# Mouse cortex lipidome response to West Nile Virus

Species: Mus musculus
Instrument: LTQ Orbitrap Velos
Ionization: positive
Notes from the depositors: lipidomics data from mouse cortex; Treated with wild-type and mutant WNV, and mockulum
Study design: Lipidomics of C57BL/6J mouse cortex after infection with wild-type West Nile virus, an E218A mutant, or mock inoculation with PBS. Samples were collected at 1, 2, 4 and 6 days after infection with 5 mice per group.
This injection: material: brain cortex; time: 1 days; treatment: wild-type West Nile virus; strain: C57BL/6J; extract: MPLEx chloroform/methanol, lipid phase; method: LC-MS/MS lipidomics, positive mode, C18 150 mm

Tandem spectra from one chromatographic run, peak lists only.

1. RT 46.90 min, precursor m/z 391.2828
        mass    rel. int.
-------------------------
    373.3333          100
    375.3569           84
    332.3997           74
    327.2372           52
    149.1790           42
    196.1421           39
    150.0326           32
    215.2460           20
    221.1173           19
    363.3969           17
    259.3007           15
    263.1457           12
    151.0582           12
    357.4398           10
    217.1572            9

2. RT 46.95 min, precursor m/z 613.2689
        mass    rel. int.
-------------------------
    327.4013          100
    449.3660           27
    439.4525           15
    328.3860           13
    557.5806           13
    481.1260           13
    556.3064           11

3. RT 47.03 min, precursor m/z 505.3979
        mass    rel. int.
-------------------------
    473.4038          100
    460.4273           70
    487.4910           63
    459.3505           38
    496.9268           33
    488.4414           29
    434.3417           13
    403.2466           11
    235.1643            9
    442.3561            8
    417.7394            8
    444.5336            8
    251.1492            7
    470.4996            6
    446.5108            6
    257.0430            5
    443.0109            5
    423.4962            5
    415.5079            4
    181.1260            3
    170.0605            3
    427.2594            3

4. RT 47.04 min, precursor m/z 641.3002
        mass    rel. int.
-------------------------
    595.4907          100
    623.4066           99
    517.6152           97
    355.4263           76
    275.3091           74
    385.2137           69
    555.4765           60
    265.0924           57
    577.6262           51
    339.3095           45
    206.0712           37
    284.9604           19
    608.6207           18

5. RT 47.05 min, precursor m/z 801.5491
        mass    rel. int.
-------------------------
    742.5997          100
    783.6201           69
    713.5548           47
    782.9474           38
    607.4753           22
    758.8014           21
    503.5010           21
    362.4041           20
    461.2930           19
    443.3855           19
    645.5603           19
    195.1807           19
    417.1178           18
    771.2241           18
    765.7655           18
    564.5629           18
    249.1778           17
    369.1427           17
    416.2459           16
    522.3704           16
    784.6343           16
    326.2565           14

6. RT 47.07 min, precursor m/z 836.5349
        mass    rel. int.
-------------------------
    651.5746          100
    749.5161           33
    650.8669           15
    738.6006            9
    649.5946            8
    818.7501            6
    695.5889            3
    653.4802            3
    748.8584            3

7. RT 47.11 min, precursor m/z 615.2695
        mass    rel. int.
-------------------------
    598.2382          100
    570.4159           56
    239.2488           19
    342.0233           10
    596.9995            7
    240.2007            6
    569.7092            4
    340.0234            2
    341.2745            2

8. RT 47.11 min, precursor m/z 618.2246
        mass    rel. int.
-------------------------
    618.2251          100
    461.1721           16
    517.2332           14
    460.1675           13
    154.1564            7
    135.1654            7
    404.4031            6
    378.0303            6
    101.0385            6
    102.0635            6
    289.3622            6
    154.0487            6
    121.9519            5

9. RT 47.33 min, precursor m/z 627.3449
        mass    rel. int.
-------------------------
    341.2773          100
    340.2907           54
    339.2989           49
    342.3645           42
    343.3460           29
    269.2340            9
    553.5251            7
    609.5031            7
    203.1838            5
    141.9828            3
    359.2831            3
    437.4090            3
    242.2442            3
    528.6892            3
    205.1161            3
    227.1901            3
    259.1093            3
    214.1924            3
    266.2446            2
    215.0965            2
    345.8733            2
    271.2444            2

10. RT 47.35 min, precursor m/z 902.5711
        mass    rel. int.
-------------------------
    717.5652          100
    815.5276           88
    884.6384           87
    883.9071           24
    792.6150           24
    842.5986           21
    885.8721           15
    817.5156           14
    816.8032           12
    846.6082           12
    770.6909           11
    772.6066            9
    804.5548            8
    856.5277            8
    453.2850            8
    752.7634            7
    664.2279            6
    703.6531            6
    286.9431            5
    519.4801            4
    713.6440            4
    185.0349            4

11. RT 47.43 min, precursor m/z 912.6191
        mass    rel. int.
-------------------------
    727.6115          100
    827.6205           53
    894.5120           39
    652.6342           30
    825.6821           27
    814.5901           23
    729.3431           20
    854.6343           20
    853.5724           19
    750.5671           18
    630.3712           16
    869.5372           15
    726.8137           15
    725.5177           13
    329.3691           13
    670.6224           12
    838.5551           12
    673.4096           12
    832.7285           12
    477.0575           11
    820.6564           11
    631.1175           11

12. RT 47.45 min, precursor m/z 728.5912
        mass    rel. int.
-------------------------
    548.5503          100
    547.5537           55
    566.6409           48
    565.5533           27
    546.5823           19
    564.6168           10
    550.6487           10
    549.6122            5
    265.2702            3
    536.6094            3
    264.2360            3
    535.5986            2
    301.2802            2

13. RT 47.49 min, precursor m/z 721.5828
        mass    rel. int.
-------------------------
    699.5347          100
    346.1845           63
    702.6144           54
    483.4413           46
    183.9464           39
    619.6844           28
    642.6896           25
    364.2854           19
    536.9224           17
    622.9097           14
    623.5527           14
    408.3210           12
    632.7177           11

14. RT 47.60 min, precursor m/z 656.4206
        mass    rel. int.
-------------------------
    499.2382          100
    555.3010           65
    611.3633           15
    443.1762            5

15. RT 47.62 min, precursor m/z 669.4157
        mass    rel. int.
-------------------------
    568.6042          100
    607.3538           94
    624.5316           88
    651.5129           83
    383.1985           67
    574.4140           53
    311.2924           44
    631.7043           41
    402.0236           32
    227.2450           30
    613.3252           22
    596.4844           19
    545.5135           15
    569.4516           12
    642.9957           11
    240.9768            9

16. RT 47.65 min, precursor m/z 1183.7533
        mass    rel. int.
-------------------------
   1165.7812          100
   1142.8158           69
    919.6511           46
    875.0308           45
    773.5985           44
   1064.7184           41
   1147.6478           39
    789.4335           30
    998.0406           30
   1156.5261           29
    712.5952           28
   1151.8428           27
    635.2853           27
    799.8799           26
    561.4203           26
   1124.4462           25
    524.4408           25
   1038.5361           24
    927.5248           20
   1141.0369           19
   1098.6202           18
    711.5973           18

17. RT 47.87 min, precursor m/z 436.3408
        mass    rel. int.
-------------------------
     98.9841          100
    149.0234           21
    251.0461            7
    324.2259            6
    141.0179            5
    312.7878            4
    114.0837            4
    248.1332            4
    129.9626            4
    105.9963            4
    127.8483            4
    109.1023            4
     96.8901            4

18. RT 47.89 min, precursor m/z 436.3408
        mass    rel. int.
-------------------------
    391.2455          100
    324.9279           25
    418.3594           13
    324.1055            9
    419.1957            9
    322.9782            9
    173.0800            5
    210.9555            4
    415.6893            4
    376.3784            3
    254.2813            3
    327.0027            3
    123.0664            3
    381.0426            3
    401.6536            2
    212.9816            2

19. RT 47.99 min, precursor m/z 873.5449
        mass    rel. int.
-------------------------
    613.5901          100
    578.6400           85
    688.7095           61
    786.6356           30
    855.6521           29
    814.6849           25
    549.6734           18
    577.5993           15
    741.9651           13
    816.4785           12
    812.3157           12
    264.2125           10
    787.6007           10
    632.7354           10
    709.7174            9
    419.3497            8
    687.6775            8
    505.3920            7
    343.0402            7
    571.5589            7
    650.6504            6
    348.3480            6

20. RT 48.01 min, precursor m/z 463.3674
        mass    rel. int.
-------------------------
    445.4159          100
    291.2592           39
    290.3468           38
    142.1283           29
    141.0527           28
    391.4250           24
    323.1650           24
    308.1698           22
    305.2455           22
    338.2537           22
    289.1684           18
    446.3767           18
    421.3214           13
    435.4942           12
    376.2152           12
    156.1538           11
    155.0148           11
    403.4382           10
    165.0799           10
    303.1361            9
    304.2128            9
    307.2357            9

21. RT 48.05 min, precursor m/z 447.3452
        mass    rel. int.
-------------------------
    289.0909          100
    141.0775           43
    307.2015           15
    149.0128           14
     99.1184            9
    429.3782            3
    287.7659            2
    430.3963            2

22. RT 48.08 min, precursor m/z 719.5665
        mass    rel. int.
-------------------------
    184.1116          100
    702.7433           21
    701.6860           16
    660.6764           13
    299.0904           12
    185.1819           11
    595.6290           10
    596.5070            9
    661.6215            8
    328.2250            8
    418.4063            7
    638.3613            6
    536.6963            5
    332.0899            4
    708.3936            4
    580.4246            3
    255.2161            3
    166.0969            3
    513.5168            2
    677.6083            2

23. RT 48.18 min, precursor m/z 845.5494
        mass    rel. int.
-------------------------
    660.5758          100
    802.7875           55
    758.6837           33
    827.5994           32
    673.6357           22
    704.6058           15
    785.5211           13
    734.9697           13
    826.7910           13
    548.3792           13
    450.2400           12
    532.5363           12
    585.6389           12
    757.4867           11
    703.6207           10
    549.4446           10
    786.5447           10
    836.6853           10
    687.1011            9
    571.3989            9
    461.3830            9
    638.5591            9

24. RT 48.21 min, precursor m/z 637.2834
        mass    rel. int.
-------------------------
    371.0924          100
    581.3133           74
    327.2899           33
    449.1620           33
    525.3773            9
    293.2733            7
    311.1981            7
    393.0843            6
    256.9531            6
    181.1039            6
    253.2669            4
    209.1570            4
    369.2302            4
    279.3470            3
    193.0772            3
    159.0745            3
    254.3045            3
    185.1105            3
    173.1556            3
    577.3298            3
    169.0441            3
    237.1581            3

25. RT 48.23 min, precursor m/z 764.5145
        mass    rel. int.
-------------------------
    623.5319          100
    622.5662           13
    746.5697           11
    621.5330            8
    401.2704            5
    375.3156            3
    400.2573            3
    364.2496            3

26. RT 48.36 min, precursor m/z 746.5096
        mass    rel. int.
-------------------------
    364.2344          100
    383.2828           30
    728.6384           22
    605.5117            6
    291.0708            3
    267.2034            2

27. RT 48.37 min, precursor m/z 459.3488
        mass    rel. int.
-------------------------
    442.3616          100
    376.2761           48
    206.0160           20
    443.4191           18
    377.2402            6
    170.1190            5

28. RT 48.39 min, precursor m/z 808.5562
        mass    rel. int.
-------------------------
    808.5601          100
    482.3604           41
    421.3181           10
    184.0992            8
    623.5804            7
    667.5557            5
    710.7993            4
    790.7482            4
    721.4552            3
    765.5449            3
    553.2444            2
    663.7964            2
    776.5549            2
    540.4384            2
    749.6687            2
    412.1444            1
    589.2958            1
    374.3694            1
    526.3469            1
    341.3496            1
    312.3520            1
    483.3301            1

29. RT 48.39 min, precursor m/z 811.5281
        mass    rel. int.
-------------------------
    184.0728          100
    185.0768           17
    713.4500           15
    626.5143           11
    340.2915            6
    711.6700            4
    669.4410            3
    121.1018            3
    668.0784            3

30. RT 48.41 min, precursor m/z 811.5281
        mass    rel. int.
-------------------------
    626.7063          100
    752.5457           20
    184.0076           20
    670.5121           19
    713.5906           17
    755.7678           16
    343.2559           14
    547.3636           13
    671.8196           10
    793.7157           10
    508.3680            9
    485.1666            9
    789.6233            9
    419.7573            7
    411.4460            7
    794.7365            6
    524.7250            6
    492.4263            5
    807.6317            4
    542.7886            4
    667.5336            4
    657.4786            4

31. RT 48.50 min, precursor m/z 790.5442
        mass    rel. int.
-------------------------
    649.6478          100
    772.8676           65
    710.6714           31
    692.5884           18
    747.5732           15
    506.5008           15
    500.5067           11
    264.2536           11
    309.2837           10
    773.6628           10
    370.2871            9
    654.5186            8
    548.1266            8
    610.6476            7
    267.1205            7
    524.4401            7
    399.1835            6
    748.4613            6
    530.5844            6
    491.4904            5
    450.1461            5
    618.5133            5

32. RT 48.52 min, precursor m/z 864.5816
        mass    rel. int.
-------------------------
    184.0186          100
    258.0680           90
    607.5395           81
    784.5641           75
    864.5767           72
    806.6942           39
    763.6215           34
    845.7257           30
    846.6743           30
    679.6877           28
    777.3300           21
    805.6515           19
    324.3388           17
    766.6595           15
    488.4521           13
    804.8037           13
    767.5114           12
    738.0448           11
    620.3749           11
    424.3669           11
    240.0703           11
    560.7369           10

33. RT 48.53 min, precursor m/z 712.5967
        mass    rel. int.
-------------------------
    532.5568          100
    531.5746           58
    265.2228           50
    264.2144           48
    550.5638           35
    549.6101           24
    530.5840           23
    266.2158           17
    571.4882           12
    534.6647           12
    548.6129            9
    533.5993            8
    519.6127            4
    551.2241            2

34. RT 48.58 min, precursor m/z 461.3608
        mass    rel. int.
-------------------------
    289.0929          100
    303.0476           97
    141.1590           56
    155.0825           47
    307.0953           32
     99.0959           22
    321.1458           20
    444.3389           17
    378.4123            7
    288.1231            5
    443.3713            4
    303.7444            4
    148.9782            4
    208.1449            3
    301.7590            2
    445.4111            2

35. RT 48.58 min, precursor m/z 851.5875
        mass    rel. int.
-------------------------
    102.0548          100
    184.0729           21
    732.5734           17
    279.2668            9
    772.5681            6
     97.0645            3
    324.2917            3
    107.0858            3
     91.0543            3
     95.0855            2
    121.1007            2
    135.1171            2
    104.9937            2

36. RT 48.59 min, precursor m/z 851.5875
        mass    rel. int.
-------------------------
    607.5200          100
    806.5334           32
    566.3071           30
    324.2777           30
    385.2668           21
    732.6733           12
    666.5883            8
    496.3692            6
    833.7157            5
    788.4858            4
    465.3554            4
    772.7543            3
    311.3055            3

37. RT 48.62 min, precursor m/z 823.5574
        mass    rel. int.
-------------------------
    662.6820          100
    504.4413           78
    690.8057           74
    600.7485           72
    587.1063           64
    735.6091           61
    739.5625           52
    800.7054           41
    607.3903           26
    429.4633           22
    355.3331           20
    638.9264           18
    806.4794           16

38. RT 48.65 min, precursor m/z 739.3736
        mass    rel. int.
-------------------------
    722.4122          100
    265.2132           26
    721.4906           24
    683.5519           22
    457.2523           20
    603.5235           19
    679.7097           16
    266.3144           15
    681.4557           15
    475.3027           14
    304.2780           12
    604.7690           11
    723.2096           10
    676.9382            9
    712.7531            8
    365.3650            8
    558.5663            7
    321.1607            7
    628.4595            6
    715.7949            6
    647.3706            6
    531.8508            6

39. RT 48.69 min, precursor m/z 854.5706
        mass    rel. int.
-------------------------
    767.5356          100
    795.5443           96
    183.9991           89
    671.5416           29
    836.6649           22
    774.6450           20
    794.4502           13
    734.7336           12
    669.5010            9
    796.5392            7
    837.6333            6
    590.7373            6
    255.3139            5
    775.4784            5
    735.6216            5
    587.4333            4
    732.6646            4
    549.4222            4
    498.3201            4
    753.8262            4

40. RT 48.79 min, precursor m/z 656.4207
        mass    rel. int.
-------------------------
    499.2389          100
    555.3019           71
    611.3643           17
    443.1761            5

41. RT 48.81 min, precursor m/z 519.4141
        mass    rel. int.
-------------------------
    501.4670          100
    474.3774           41
    473.1685           18
    225.0253           18
    329.1161           17
    282.9970           14
    149.0269           13
    392.1749           12
    179.0517           11
    243.2850           10
    460.4219           10
    341.2838           10
    434.2936            9
    166.0941            9
    234.9829            9
    379.1624            8
    379.9689            7
    443.3822            7
    405.2341            7
    459.4905            7
    345.1541            6
    517.2756            6

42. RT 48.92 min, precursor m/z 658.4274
        mass    rel. int.
-------------------------
    501.2452          100
    500.2425           59
    557.3077           20
    445.1826           14
    444.1796           13
    499.2387            9
    556.3046            7
    443.1755            3

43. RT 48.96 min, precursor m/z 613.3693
        mass    rel. int.
-------------------------
    501.2456          100
    500.2429           45
    557.3081           25
    445.1826           10
    444.1799            8
    556.3058            5
    499.2399            5
    613.3698            2

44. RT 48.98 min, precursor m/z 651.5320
        mass    rel. int.
-------------------------
    341.2862          100
    651.5231           57
    367.2891           15
    267.1495           11
    168.9980           11
    293.1413           10
    225.1113           10
    185.0988            9
    183.0497            9
    197.1516            8
    143.0626            8
    157.0838            8
    199.0353            7
    171.0301            7
    159.0640            7
    211.0763            7
    239.0794            7
    181.0896            7
    173.1302            6
    227.1431            6
    161.1057            6
    201.1174            6

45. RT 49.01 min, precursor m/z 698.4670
        mass    rel. int.
-------------------------
    681.6035          100
    651.5884           76
    470.3077           56
    611.3495           55
    159.0783           54
    607.5754           50
    181.0367           50
    593.5968           46
    561.5101           41
    219.2529           34
    489.2257           33
    306.2299           29
    471.3032           29
    583.5465           25
    444.3504           24
    637.7189           21
    419.3728           20
    295.1303           19
    536.6057           19
    389.1625           15
    682.3956           10
    619.6998            8

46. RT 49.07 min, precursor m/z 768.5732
        mass    rel. int.
-------------------------
    627.6600          100
    627.0586           26
    725.5635           12
    551.5977            9
    343.3092            4
    184.0265            4
    750.6185            4
    625.4223            3
    500.2025            3
    341.2829            3

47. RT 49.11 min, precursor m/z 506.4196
        mass    rel. int.
-------------------------
    474.4693          100
    461.4589           60
    299.1153           57
    488.4235           47
    419.0650           32
    309.1611           24
    473.4818           22
    277.1859           12

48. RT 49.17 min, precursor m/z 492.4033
        mass    rel. int.
-------------------------
    284.2944          100
    181.0587           58
    127.0120           56
    209.0534           39
    222.0849           24
    474.3302           18
    149.0232           17
    282.2788           16
    285.2989            9
    125.0154            7
    208.0602            6
    179.0622            5
    180.0664            4
    165.0272            4
    191.0434            4
    286.3007            4
    264.2682            4
     95.0849            3
    443.1556            3
    207.0569            2
    292.2588            2
    408.2702            2

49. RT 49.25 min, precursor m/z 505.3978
        mass    rel. int.
-------------------------
    350.3405          100
    222.0848           53
    156.0390           17
    108.0447           13
    473.3490            9
    224.1006            8
    352.3472            8
    124.9321            8
    436.6825            8
    359.3900            7
    221.0906            7
    112.9365            6
    210.9902            6
    354.0582            6
    491.2389            6
    170.8649            5

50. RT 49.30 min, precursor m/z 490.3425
        mass    rel. int.
-------------------------
    284.2779          100
    472.3661           54
    490.3460           43
    282.2465           41
    220.0137           35
    473.3549           12
    207.0329            8
    264.3282            6
    179.0752            4
    124.9689            3
    283.2653            3
    221.1385            3

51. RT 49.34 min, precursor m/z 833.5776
        mass    rel. int.
-------------------------
    184.0729          100
    185.0765           17
    651.5334           16
    186.0776            4
    124.9997            4
     91.0543            3
     95.0855            2
    341.3024            2

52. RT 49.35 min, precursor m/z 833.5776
        mass    rel. int.
-------------------------
    651.4929          100
    184.0152           47
    522.3133           35
    549.3428           29
    735.5079           28
    714.6487           22
    524.3862           20
    815.7836           17
    422.4766           14
    311.2293           13
    185.0479           13
    550.2993           12
    692.3401           10
    649.5914            7
    713.5404            5

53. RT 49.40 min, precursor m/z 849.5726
        mass    rel. int.
-------------------------
    667.7069          100
    653.6599           79
    654.6000           72
    751.6301           72
    790.4957           65
    804.4865           56
    652.7045           56
    789.6331           53
    651.6291           52
    578.5101           37
    577.5354           37
    341.3320           36
    831.7867           28
    840.2946           27
    428.1658           27
    569.2905           25
    733.7217           25
    386.1531           25
    382.2572           24
    194.9868           18
    805.1350           17
    757.4783           17

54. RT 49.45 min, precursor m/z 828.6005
        mass    rel. int.
-------------------------
    810.5911          100
    769.5441           60
    730.6832           17
    659.0201           16
    332.1117           10
    572.7703           10
    342.1721            8
    673.4421            8
    772.3452            7
    560.4877            7
    816.1107            7
    573.5853            7
    185.1832            6
    705.7054            6
    529.3917            6
    183.9385            6
    557.3254            5
    811.6460            4

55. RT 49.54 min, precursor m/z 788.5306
        mass    rel. int.
-------------------------
    651.5518          100
    690.6151           67
    311.1695           21
    647.5873           21
    367.3116           14
    341.2790           12
    522.4989           10
    293.2335           10
    460.2656            8
    368.2914            6
    448.2708            5
    770.5603            5
    504.2831            4
    732.4225            3
    708.6367            3
    430.3152            3
    652.6307            3
    269.2134            2

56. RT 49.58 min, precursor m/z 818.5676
        mass    rel. int.
-------------------------
    184.0998          100
    720.6730           17
    398.4293           14
    508.2619            7
    354.4238            6
    651.5172            6
    756.7444            6
    679.6456            4
    490.3553            4
    800.8613            4
    600.5629            3
    580.3314            2
    633.5684            2
    568.2834            2

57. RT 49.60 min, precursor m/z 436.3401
        mass    rel. int.
-------------------------
     98.9841          100
    149.0227           17
    324.2308            9
     95.0859            6
    171.9917            5
    122.8340            4

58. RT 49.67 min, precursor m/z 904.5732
        mass    rel. int.
-------------------------
    886.4376          100
    638.4214           43
    627.6298           40
    760.6263           40
    484.3989           31
    750.4878           26
    806.6279           24
    780.7365           19

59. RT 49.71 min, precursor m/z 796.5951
        mass    rel. int.
-------------------------
    579.5528          100
    578.5331           31
    577.6255           19
    625.4862           16
    580.3561            4
    655.6675            4
    778.7202            3
    751.5582            3
    616.7859            3
    634.8147            2

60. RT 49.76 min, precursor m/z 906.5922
        mass    rel. int.
-------------------------
    183.9604          100
    651.6564           54
    848.5824           37
    888.6833           26
    889.5203           15
    843.7469            8
    721.5635            8
    629.7581            8
    887.8502            7
    550.3773            6
    846.4977            6
    627.5452            6
    341.0652            6
    723.6747            5
    596.5417            5
    652.5847            4
    862.7146            4
    847.5089            3
    429.1181            3
    765.7924            3
    842.7915            3
    568.3464            3
